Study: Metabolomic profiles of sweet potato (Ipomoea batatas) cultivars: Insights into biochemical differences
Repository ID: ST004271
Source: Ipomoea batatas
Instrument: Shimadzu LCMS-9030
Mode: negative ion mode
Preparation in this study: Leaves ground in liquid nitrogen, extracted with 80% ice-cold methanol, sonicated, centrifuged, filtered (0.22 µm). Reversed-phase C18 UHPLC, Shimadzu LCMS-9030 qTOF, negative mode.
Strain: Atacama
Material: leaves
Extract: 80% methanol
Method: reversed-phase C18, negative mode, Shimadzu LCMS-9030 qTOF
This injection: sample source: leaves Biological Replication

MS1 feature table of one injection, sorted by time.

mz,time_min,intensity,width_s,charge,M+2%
674.1502,6.47,1.2e3,5,-,-
579.5964,6.47,1.1e3,1,-,-
574.6324,6.47,3.1e3,2,-,-
578.4246,6.47,3.1e3,7,-,-
783.2305,6.47,2.0e3,7,1,45
725.2054,6.47,1.9e3,7,-,-
574.4586,6.47,1.8e3,1,-,-
576.7851,6.47,1.6e3,4,-,-
310.1774,6.47,1.4e3,9,-,-
593.0938,6.47,1.3e3,2,-,-
559.7095,6.47,1.2e3,2,-,-
565.2701,6.47,3.6e3,12,1,24
574.9062,6.47,1.9e3,4,-,-
580.5476,6.47,1.9e3,13,-,-
580.8942,6.47,1.6e3,15,-,-
594.3636,6.47,1.5e3,4,-,-
576.2593,6.47,1.3e3,5,-,-
595.0474,6.47,1.2e3,9,-,-
640.1710,6.47,1.1e3,6,-,-
721.4565,6.48,1.7e3,3,-,-
576.1652,6.48,1.2e3,1,-,-
580.8110,6.48,1.1e3,12,-,-
594.0013,6.48,1.1e3,2,-,-
581.0306,6.49,2.1e3,10,-,-
594.2321,6.49,1.4e3,4,-,-
575.5650,6.49,1.3e3,2,-,-
560.5030,6.49,1.2e3,4,-,-
575.5130,6.49,1.1e3,2,-,-
561.0694,6.49,2.4e3,14,-,-
561.9760,6.49,1.6e3,6,-,-
560.1107,6.50,2.6e3,5,2,-
560.1667,6.50,2.4e3,5,-,-
277.1523,6.50,1.8e3,3,-,-
574.7936,6.50,1.8e3,7,-,-
676.1481,6.50,1.5e3,4,-,-
593.9190,6.50,1.3e3,2,-,-
561.8722,6.50,1.2e3,1,-,-
575.1658,6.50,1.2e3,6,-,-
407.2640,6.50,1.2e3,6,-,-
560.0316,6.50,3.2e3,4,-,-
559.8122,6.50,3.2e3,5,-,-
559.9296,6.50,3.1e3,5,-,-
559.4972,6.50,3.0e3,5,2,-
697.2289,6.50,2.7e3,17,-,-
560.3916,6.50,2.6e3,6,-,-
560.0828,6.50,2.5e3,6,-,-
559.6653,6.50,2.4e3,3,3,-
575.2531,6.50,2.2e3,7,-,-
580.8429,6.50,1.6e3,4,-,-
574.4461,6.50,1.5e3,3,-,-
593.8703,6.50,1.4e3,2,-,-
594.7581,6.50,1.2e3,9,-,-
578.3358,6.50,4.4e3,4,-,-
559.4389,6.50,3.8e3,3,-,-
559.9835,6.50,3.7e3,4,-,-
579.1864,6.50,3.2e3,6,-,-
559.9518,6.50,2.5e3,6,-,-
561.0360,6.50,2.5e3,7,-,-
559.7252,6.50,1.9e3,5,3,-
561.1405,6.50,1.7e3,6,1,-
638.1733,6.50,1.3e3,7,-,-
576.4414,6.50,1.2e3,2,-,-
713.2442,6.51,4.0e3,20,-,-
577.6265,6.51,3.9e3,6,-,-
560.5569,6.51,1.5e3,5,-,-
561.5177,6.51,1.3e3,6,-,-
562.5420,6.51,1.1e3,12,-,-
577.4857,6.51,3.5e3,5,-,-
503.2968,6.51,2.0e3,6,-,-
576.6985,6.51,1.6e3,3,-,-
593.3499,6.51,1.5e3,4,-,-
575.1298,6.51,1.2e3,3,-,-
406.2607,6.52,4.2e3,6,-,-
559.8653,6.52,2.8e3,4,3,-
572.8455,6.52,1.3e3,2,-,-
576.7502,6.52,1.2e3,4,-,-
602.1967,6.52,1.2e3,6,-,-
707.2275,6.52,1.0e3,15,-,-
559.7804,6.52,2.2e3,5,-,-
574.1893,6.52,1.8e3,8,-,-
574.4790,6.52,1.6e3,1,2,-
560.4191,6.52,1.1e3,3,-,-
578.5651,6.52,2.7e3,13,-,-
576.7365,6.52,1.1e3,2,-,-
578.3946,6.53,2.3e3,5,-,-
582.2809,6.53,1.9e3,12,-,-
581.0032,6.53,1.8e3,12,-,-
576.1794,6.53,1.8e3,1,-,-
574.9329,6.53,1.5e3,2,-,-
560.6679,6.53,1.2e3,4,2,-
575.6653,6.53,1.1e3,1,-,-
503.2428,6.54,3.2e3,9,1,-
561.4032,6.54,2.5e3,6,-,-
557.2888,6.54,1.4e3,2,-,-
555.2721,6.54,3.0e3,14,-,-
576.6823,6.54,1.3e3,2,-,-
560.5873,6.54,1.2e3,5,-,-
648.2611,6.54,1.2e3,17,-,-
635.2288,6.54,3.5e3,19,1,51
277.1540,6.54,1.9e3,2,-,-
